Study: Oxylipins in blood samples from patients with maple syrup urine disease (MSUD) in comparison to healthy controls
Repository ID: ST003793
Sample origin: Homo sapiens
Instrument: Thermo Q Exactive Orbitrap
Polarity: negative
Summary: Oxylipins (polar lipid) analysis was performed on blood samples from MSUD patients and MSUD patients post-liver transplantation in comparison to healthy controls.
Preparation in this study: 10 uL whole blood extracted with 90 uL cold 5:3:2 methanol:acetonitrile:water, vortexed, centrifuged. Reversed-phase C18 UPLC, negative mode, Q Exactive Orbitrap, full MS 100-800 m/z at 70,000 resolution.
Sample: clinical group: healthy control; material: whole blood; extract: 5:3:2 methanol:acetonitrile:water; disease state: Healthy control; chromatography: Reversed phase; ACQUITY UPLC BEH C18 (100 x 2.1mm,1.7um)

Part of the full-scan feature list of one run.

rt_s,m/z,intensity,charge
328,762.492,1.4e5,1
328,660.388,1.3e5,1
328,435.274,1.2e5,-
328,748.404,9.9e4,1
328,774.420,9.1e4,-
329,594.378,7.1e5,1
329,517.390,2.5e5,1
329,490.294,2.1e5,1
329,622.373,2.0e5,1
329,152.995,1.6e5,-
329,453.359,1.4e5,1
329,660.313,1.2e5,-
329,670.356,1.1e5,1
329,342.247,1.1e5,-
329,634.373,6.4e5,1
329,652.347,5.2e5,-
329,549.320,3.7e5,-
329,704.378,2.4e5,1
329,690.363,1.9e5,1
329,744.446,1.3e5,-
329,321.211,4.6e5,1
329,696.373,3.6e5,-
330,485.385,2.4e5,1
331,361.260,4.5e5,1
331,395.247,3.5e5,1
331,653.350,1.9e5,-
331,504.310,1.7e5,1
331,339.254,1.3e5,1
331,180.859,1.3e5,-
331,299.223,1.3e5,-
331,452.315,1.3e5,-
331,697.378,1.2e5,1
331,791.398,1.2e5,1
331,750.439,1.2e5,1
331,774.528,1.0e5,1
331,483.369,9.5e4,-
331,618.377,9.2e4,-
331,610.336,4.4e5,1
331,785.410,4.3e5,1
331,708.409,3.5e5,1
331,548.297,3.3e5,1
331,596.321,1.5e5,1
331,724.405,1.4e5,-
332,738.420,3.5e5,1
332,706.394,3.2e5,1
332,694.430,3.0e5,1
332,736.404,2.7e5,1
332,789.513,1.6e5,-
332,457.317,1.2e5,-
332,682.358,1.2e5,-
332,565.447,9.9e4,1
332,734.389,4.0e5,1
332,638.367,3.0e5,1
332,548.335,1.9e5,1
332,656.340,1.7e5,-
332,590.291,1.1e5,-
332,178.858,1.0e5,-
332,439.273,2.4e5,1
333,393.241,6.4e5,1
333,481.299,3.6e5,1
333,692.378,2.4e5,1
333,489.277,1.5e5,-
333,457.297,1.1e5,-
333,546.281,5.6e5,1
333,668.378,5.0e5,1
333,626.330,3.9e5,1
333,634.337,2.4e5,1
333,267.233,2.1e5,-
333,660.354,1.9e5,1
333,685.356,1.7e5,-
333,741.384,1.6e5,1
333,662.404,1.5e5,1
333,781.414,1.4e5,-
333,589.284,1.3e5,-
333,532.303,9.0e4,-
333,588.332,8.9e4,-
334,506.326,4.8e5,1
334,131.076,4.2e5,-
334,445.296,3.1e5,1
334,423.252,1.6e5,-
334,777.457,1.3e5,1
334,131.326,1.0e5,-
334,152.995,5.1e5,-
334,134.893,4.1e5,-
334,259.242,9.2e4,-
335,648.352,5.5e5,1
335,607.475,3.5e5,1
335,683.341,2.6e5,1
335,349.239,2.3e5,1
335,371.221,1.3e5,-
335,680.378,8.1e5,1
335,578.347,7.9e5,1
335,757.414,4.5e5,1
335,573.452,4.3e5,1
335,708.446,4.1e5,1
335,419.317,2.4e5,1
335,744.409,1.4e5,1
335,136.890,1.2e5,-
335,718.394,1.2e5,1
335,497.383,1.1e5,-
335,419.256,9.7e4,1
335,686.366,9.4e4,-
335,589.446,9.2e4,1
336,715.367,3.8e5,-
336,650.403,2.4e5,1
336,761.545,2.2e5,1
336,479.339,1.9e5,1
336,734.424,1.3e5,1
336,744.446,1.7e5,1
336,732.410,1.2e5,1
336,481.354,1.0e5,-
337,591.463,5.1e5,1
337,463.343,3.4e5,1
337,750.420,1.7e5,-
337,582.293,1.7e5,2
337,755.399,1.5e5,-
337,429.300,9.5e4,-
337,786.493,7.9e5,1
337,674.368,5.6e5,1
337,788.508,3.6e5,-
337,747.530,3.2e5,1
337,759.530,2.1e5,1
337,690.363,1.7e5,1
337,696.408,1.3e5,1
337,759.447,1.0e5,-
337,654.362,1.0e5,-
337,770.498,2.7e5,-
337,678.363,2.5e5,1
337,552.367,2.1e5,1
337,650.332,1.7e5,1
338,606.378,4.9e5,1
338,680.342,1.4e5,1
338,662.368,1.4e5,1
338,421.272,1.1e5,1
338,794.498,9.1e4,1
338,325.238,5.0e5,1
338,550.315,4.9e5,1
338,473.282,3.6e5,1
338,559.473,2.8e5,1
338,465.359,2.6e5,-
338,443.295,1.7e5,1
338,761.460,1.0e5,-
338,383.316,9.1e4,-
338,694.394,5.0e5,1
338,285.243,4.0e5,1
338,581.288,3.0e5,2
338,682.358,1.8e5,1
338,749.388,1.4e5,-
338,666.399,9.8e4,1
339,725.388,2.3e5,1
339,722.462,7.6e5,1
339,509.385,1.7e5,1
339,704.378,1.2e5,1
339,721.466,4.5e5,-
339,700.384,4.0e5,1
339,710.425,3.9e5,1
339,421.332,1.8e5,1
339,562.351,1.7e5,1
339,652.347,1.2e5,1
339,686.368,1.1e5,1
339,582.378,9.7e4,-
340,433.332,1.7e5,1
340,513.416,1.7e5,1
340,745.502,1.1e5,-
340,785.483,9.3e4,-
340,299.259,5.3e5,1
340,349.260,1.9e5,1
340,390.269,1.2e5,1
341,739.368,2.8e5,1
341,676.383,1.7e5,1
341,283.228,7.8e5,1
341,551.299,1.5e5,1
342,455.281,1.1e5,1
342,267.233,6.7e5,1
342,466.331,6.5e5,1
342,664.384,4.0e5,1
342,648.352,2.9e5,1
342,590.383,2.0e5,1
342,688.383,1.8e5,1
342,511.400,1.5e5,1
343,329.249,7.8e5,1
343,692.378,1.5e5,1
343,341.270,9.0e4,-
343,678.399,3.7e5,1
343,493.390,2.5e5,1
343,447.349,2.5e5,1
343,768.482,1.2e5,1
344,772.513,3.0e5,1
344,700.384,1.9e5,1
344,746.498,3.4e5,1
344,407.317,2.3e5,1
344,508.304,1.6e5,1
344,567.463,1.5e5,1
344,313.239,1.3e5,1
344,690.399,1.2e5,1
344,519.405,1.2e5,-
345,449.364,1.0e5,1
345,473.364,9.6e4,1
346,363.275,6.9e5,1
346,535.304,1.2e5,1
346,437.267,5.8e5,1
346,511.473,2.5e5,1
346,301.238,1.4e5,1
346,771.501,1.1e5,-
347,798.529,2.3e5,1
347,796.514,2.0e5,1
347,425.364,1.6e5,1
347,537.489,1.4e5,1
347,327.254,1.3e5,1
348,595.495,6.7e5,1
348,389.291,2.6e5,1
348,495.406,1.5e5,1
349,297.243,8.0e5,1
349,307.264,1.3e5,1
350,269.249,2.0e5,1
350,575.468,1.4e5,1
353,391.307,3.0e5,1
353,567.536,9.4e4,1
354,557.458,1.6e5,1
354,719.535,1.7e5,1
355,745.551,1.8e5,1
355,559.474,9.7e4,1
361,750.545,9.7e4,1
375,695.466,1.6e5,1
375,671.466,6.9e5,1
375,697.482,1.8e5,1
378,723.498,1.8e5,1
378,673.482,5.8e5,1
378,699.498,2.3e5,1
382,701.513,1.6e5,1
384,760.514,9.7e4,1
385,786.530,3.6e5,1
390,788.545,7.8e5,1
415,116.927,1.2e5,-
